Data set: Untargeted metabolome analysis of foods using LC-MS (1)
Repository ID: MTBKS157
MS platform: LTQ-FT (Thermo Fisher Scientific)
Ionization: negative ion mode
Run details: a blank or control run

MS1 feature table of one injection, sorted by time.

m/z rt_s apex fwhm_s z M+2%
579.296 6210 1.1e3 23 - -
1192.258 6210 8.7e2 103 - -
854.476 6210 8.4e2 95 - -
313.162 6210 8.1e2 25 - -
595.232 6210 7.9e2 36 - -
403.213 6210 7.8e2 34 - -
426.240 6210 6.8e2 23 - -
920.703 6213 1.8e3 14 - -
563.243 6213 9.8e2 92 - -
368.296 6213 9.8e2 20 - -
1264.275 6213 9.7e2 95 - -
443.244 6213 9.4e2 25 - -
613.388 6213 9.4e2 28 - -
483.269 6213 8.2e2 40 - -
549.520 6213 7.5e2 51 - -
747.858 6213 6.9e2 14 - -
687.425 6213 5.5e2 20 - -
1237.257 6215 1.4e3 103 - -
317.213 6215 7.5e2 59 - -
481.225 6215 6.9e2 45 - -
527.069 6215 6.1e2 28 - -
435.202 6215 5.7e2 25 - -
601.340 6218 1.1e3 106 - -
494.965 6218 7.2e2 56 - -
715.583 6218 6.7e2 25 - -
1311.271 6218 6.1e2 20 - -
756.519 6221 1.8e3 63 - -
444.224 6221 1.1e3 84 - -
440.283 6221 1.1e3 49 - -
471.287 6221 7.6e2 37 - -
427.170 6221 6.2e2 28 - -
475.246 6221 5.7e2 25 - -
493.280 6224 1.1e3 153 - -
598.309 6224 8.2e2 43 - -
327.178 6224 7.2e2 23 - -
391.285 6227 1.0e3 28 - -
1191.257 6227 8.0e2 23 - -
601.301 6227 7.0e2 31 - -
387.273 6227 6.9e2 20 - -
565.605 6227 6.5e2 23 - -
1168.234 6227 6.4e2 49 - -
643.311 6229 1.5e3 147 - -
761.587 6229 9.2e2 128 - -
549.263 6229 6.9e2 58 - -
395.236 6229 6.1e2 23 - -
782.535 6232 8.7e2 69 - -
377.198 6232 7.5e2 28 - -
527.265 6232 6.2e2 23 - -
789.435 6232 6.0e2 23 - -
545.232 6232 5.7e2 14 - -
944.925 6232 5.6e2 28 - -
1239.255 6235 2.1e3 114 - -
577.221 6235 1.3e3 152 - -
506.374 6235 1.1e3 139 - -
584.349 6235 9.1e2 78 - -
657.272 6235 7.3e2 43 - -
464.272 6235 6.8e2 23 - -
537.342 6235 6.3e2 20 - -
421.241 6235 5.8e2 20 - -
472.273 6238 1.4e3 29 - -
502.196 6238 1.2e3 14 - -
751.559 6238 1.2e3 89 - -
467.246 6238 7.3e2 75 - -
445.181 6238 6.9e2 31 - -
869.171 6241 9.1e2 43 - -
459.196 6241 8.6e2 66 - -
577.312 6241 6.9e2 52 - -
1242.252 6241 5.8e2 51 - -
298.245 6241 5.4e2 20 - -
1238.258 6244 1.7e3 145 - -
747.535 6244 1.6e3 114 - -
544.275 6244 1.2e3 148 - -
1094.911 6244 8.4e2 64 - -
449.290 6244 5.4e2 26 - -
1193.259 6244 5.2e2 20 - -
403.261 6247 1.5e3 17 - -
448.296 6247 1.2e3 108 - -
702.534 6247 7.1e2 57 - -
383.254 6247 5.9e2 29 - -
655.508 6247 5.6e2 29 - -
408.265 6249 2.1e3 12 - -
743.498 6249 1.2e3 72 - -
1241.254 6249 1.0e3 86 - -
575.242 6249 9.3e2 55 - -
539.266 6249 7.8e2 117 - -
464.272 6249 7.8e2 32 - -
452.291 6249 7.7e2 20 - -
592.958 6249 6.5e2 17 - -
1104.841 6252 1.6e3 23 - -
867.174 6252 1.0e3 32 1 -
442.262 6252 9.6e2 17 - -
368.299 6252 8.4e2 26 - -
634.285 6252 7.8e2 67 3 -
471.179 6252 7.5e2 23 - -
464.178 6252 7.1e2 23 - -
788.445 6252 6.6e2 23 - -
427.207 6252 6.6e2 35 - -
583.290 6252 6.5e2 64 - -
443.256 6255 1.6e3 123 - -
757.513 6255 1.5e3 139 - -
460.368 6255 1.4e3 17 - -
877.203 6255 9.4e2 23 - -
571.356 6255 8.2e2 44 - -
462.234 6255 6.3e2 20 - -
591.273 6255 6.0e2 32 - -
749.694 6255 6.0e2 20 - -
502.283 6258 1.5e3 49 - -
576.319 6258 1.3e3 58 - -
520.330 6258 1.1e3 99 - -
757.495 6258 9.9e2 126 - -
481.225 6258 9.1e2 52 - -
469.328 6258 9.0e2 26 - -
473.302 6258 8.9e2 26 - -
517.201 6258 6.6e2 20 - -
295.226 6258 5.1e2 14 - -
446.239 6261 1.9e3 20 - -
429.210 6261 1.5e3 81 - -
547.266 6261 1.4e3 95 - -
806.502 6261 1.2e3 147 - -
593.349 6261 9.8e2 38 - -
747.481 6261 7.4e2 26 - -
736.548 6261 7.3e2 23 - -
953.750 6261 7.1e2 32 - -
733.502 6261 6.9e2 26 - -
439.216 6261 6.9e2 69 - -
613.301 6261 6.8e2 23 - -
408.266 6264 2.1e3 41 - -
1240.256 6264 1.5e3 145 - -
440.283 6264 1.2e3 20 - -
498.343 6264 1.1e3 44 - -
756.502 6264 1.1e3 55 - -
819.477 6264 8.8e2 44 - -
381.257 6267 1.5e3 103 - -
363.218 6267 9.8e2 81 - -
566.338 6267 9.7e2 41 - -
426.240 6267 9.6e2 58 - -
375.255 6267 8.6e2 61 - -
545.287 6267 8.3e2 84 - -
545.232 6267 8.0e2 41 - -
1082.752 6267 7.2e2 26 - -
567.333 6267 5.6e2 26 - -
469.290 6270 1.8e3 145 - -
313.163 6270 8.3e2 67 - -
769.478 6270 7.9e2 78 - -
1015.208 6270 6.8e2 81 - -
489.207 6270 5.2e2 32 - -
689.577 6273 1.5e3 41 - -
485.217 6273 1.1e3 23 - -
724.511 6273 1.0e3 112 - -
368.290 6273 9.2e2 55 - -
705.563 6273 9.1e2 49 - -
471.287 6273 8.2e2 47 - -
498.288 6273 8.0e2 98 - -
719.432 6273 7.0e2 26 - -
635.262 6273 5.7e2 47 - -
601.257 6273 5.7e2 44 - -
743.516 6276 1.5e3 250 - -
576.319 6276 1.3e3 29 - -
712.530 6276 1.2e3 128 - -
475.324 6276 1.1e3 106 - -
481.298 6276 1.0e3 142 - -
442.263 6276 9.8e2 38 - -
251.070 6276 8.5e2 41 - -
702.553 6276 8.2e2 29 - -
1312.272 6276 8.0e2 89 1 95
669.524 6276 7.5e2 32 - -
1267.275 6276 7.1e2 92 - -
236.095 6276 7.1e2 38 - -
702.533 6276 7.0e2 26 - -
720.563 6276 6.3e2 20 - -
413.192 6276 6.0e2 47 - -
298.155 6276 5.7e2 26 - -
561.226 6276 5.5e2 38 - -
424.949 6279 2.0e3 58 - -
460.361 6279 1.4e3 49 - -
502.209 6279 1.3e3 35 - -
472.273 6279 1.2e3 23 - -
660.301 6279 1.0e3 125 - -
649.277 6279 7.3e2 38 - -
557.304 6279 7.1e2 29 - -
433.314 6279 6.3e2 35 - -
465.266 6279 6.2e2 20 - -
789.435 6279 6.2e2 44 - -
704.560 6282 1.8e3 103 - -
499.360 6282 9.8e2 32 - -
1017.205 6282 8.8e2 47 1 -
527.331 6282 7.0e2 61 - -
641.566 6282 6.7e2 38 - -
631.267 6282 6.7e2 35 - -
657.273 6282 6.1e2 23 - -
533.383 6284 1.2e3 134 - -
647.334 6284 1.1e3 153 - -
773.508 6284 1.1e3 117 - -
1191.257 6284 9.8e2 55 - -
563.242 6284 8.1e2 29 - -
619.267 6284 7.4e2 61 - -
528.298 6287 1.1e3 128 - -
479.319 6287 1.1e3 134 - -
1016.209 6287 8.6e2 49 - -
387.273 6287 8.4e2 23 - -
435.293 6287 7.5e2 83 - -
1387.284 6287 6.2e2 41 - -
796.477 6287 6.2e2 32 - -
345.226 6287 5.3e2 38 - -
555.258 6287 5.2e2 17 - -
1164.240 6290 1.9e3 84 1 84
569.359 6290 1.5e3 109 - -
493.298 6290 1.3e3 120 - -
446.239 6290 1.3e3 20 - -
555.307 6290 1.2e3 81 - -
506.374 6290 1.1e3 26 - -
440.283 6290 1.1e3 20 - -
633.612 6290 9.8e2 131 - -
1173.269 6290 9.3e2 128 - -
327.288 6290 9.1e2 98 - -
406.286 6290 8.7e2 103 - -
474.206 6290 7.4e2 15 - -
944.928 6290 5.9e2 20 - -
576.311 6290 5.4e2 14 - -
443.256 6293 2.0e3 35 - -
1163.240 6293 1.6e3 81 - -
513.298 6293 1.3e3 206 - -
1174.269 6293 1.2e3 106 1 48
871.132 6293 1.1e3 12 - -
873.128 6293 1.1e3 12 - -
748.538 6293 1.0e3 100 - -
603.272 6293 7.6e2 103 - -
591.236 6293 7.6e2 52 - -
598.311 6293 7.0e2 58 - -
711.259 6293 6.1e2 26 - -
579.296 6293 5.4e2 26 - -
644.952 6296 1.8e3 20 - -
701.531 6296 1.5e3 217 - -
485.217 6296 1.2e3 12 - -
689.565 6296 1.0e3 112 - -
439.376 6296 6.1e2 29 - -
516.722 6299 6.1e2 17 - -
502.216 6308 1.6e3 35 - -
480.167 6310 2.1e3 13 - -
568.637 6310 2.1e3 15 - -
770.574 6310 2.1e3 15 - -
844.080 6310 2.1e3 18 - -
1281.263 6310 2.1e3 18 - -
463.711 6310 2.1e3 9 - -
448.257 6310 2.0e3 13 - -
750.982 6310 2.0e3 30 - -
626.702 6310 1.9e3 13 - -
449.939 6310 1.8e3 18 - -
517.341 6310 1.8e3 21 - -
512.703 6310 1.8e3 18 - -
957.111 6310 1.8e3 24 - -
718.594 6310 1.8e3 9 - -
261.849 6310 1.8e3 10 - -
634.667 6310 1.7e3 12 - -
481.776 6310 1.7e3 21 - -
146.938 6310 1.7e3 15 - -
424.980 6310 1.6e3 15 - -
607.645 6310 1.5e3 15 - -
451.069 6310 1.5e3 24 - -
481.453 6310 1.4e3 16 - -
565.607 6310 1.3e3 27 - -
498.725 6310 1.2e3 24 - -
552.471 6310 1.2e3 18 - -
780.595 6310 1.1e3 15 - -
559.881 6312 2.0e3 15 - -
449.377 6312 1.9e3 10 - -
496.691 6312 1.8e3 9 - -
520.965 6312 1.8e3 15 - -
638.039 6312 1.7e3 24 - -
207.918 6312 1.7e3 18 - -
613.854 6312 1.4e3 21 - -
450.221 6312 1.3e3 27 - -
368.297 6312 9.7e2 35 - -
368.303 6317 1.6e3 21 - -
516.721 6317 1.2e3 11 - -
642.635 6320 1.7e3 14 - -
745.637 6320 1.6e3 16 - -
292.867 6320 1.2e3 11 - -
671.637 6320 9.6e2 14 - -
498.779 6320 9.1e2 14 - -
336.801 6320 7.9e2 11 - -
788.562 6320 6.8e2 14 - -
333.857 6323 1.6e3 14 - -
374.883 6323 1.6e3 14 - -
496.709 6323 1.5e3 14 - -
716.634 6323 1.3e3 14 - -
612.717 6323 1.0e3 14 - -
615.704 6323 9.1e2 11 - -
217.860 6323 8.9e2 14 - -
613.634 6323 8.5e2 14 - -
171.933 6323 5.2e2 14 - -
552.461 6326 1.4e3 14 - -
379.783 6326 5.9e2 14 - -
613.850 6349 1.2e3 15 - -
789.230 6349 1.1e3 22 - -
613.862 6349 7.7e2 13 - -
394.627 6349 6.0e2 7 - -
613.833 6351 1.6e3 27 - -
424.965 6351 9.7e2 22 - -
483.077 6356 5.3e2 40 - -
789.197 6359 1.2e3 18 - -
460.368 6359 6.6e2 35 - -
690.538 6364 1.5e3 11 - -
789.181 6364 1.1e3 37 - -
394.598 6364 6.7e2 15 - -
613.789 6369 8.9e2 18 - -
690.506 6369 8.2e2 13 - -
394.585 6369 6.6e2 18 - -
424.935 6369 6.6e2 13 - -
552.411 6369 5.6e2 34 - -
690.525 6372 1.3e3 15 - -
613.801 6372 1.2e3 15 - -
552.422 6372 8.5e2 23 - -
424.941 6372 6.7e2 23 - -
394.589 6372 6.1e2 20 - -
460.352 6372 5.2e2 15 - -
1381.075 6384 8.0e2 43 - -
690.550 6387 1.6e3 37 - -
789.201 6387 1.1e3 31 - -
552.426 6396 9.1e2 21 - -
613.829 6398 1.4e3 14 - -
552.452 6398 9.9e2 18 - -
613.798 6403 1.3e3 10 - -
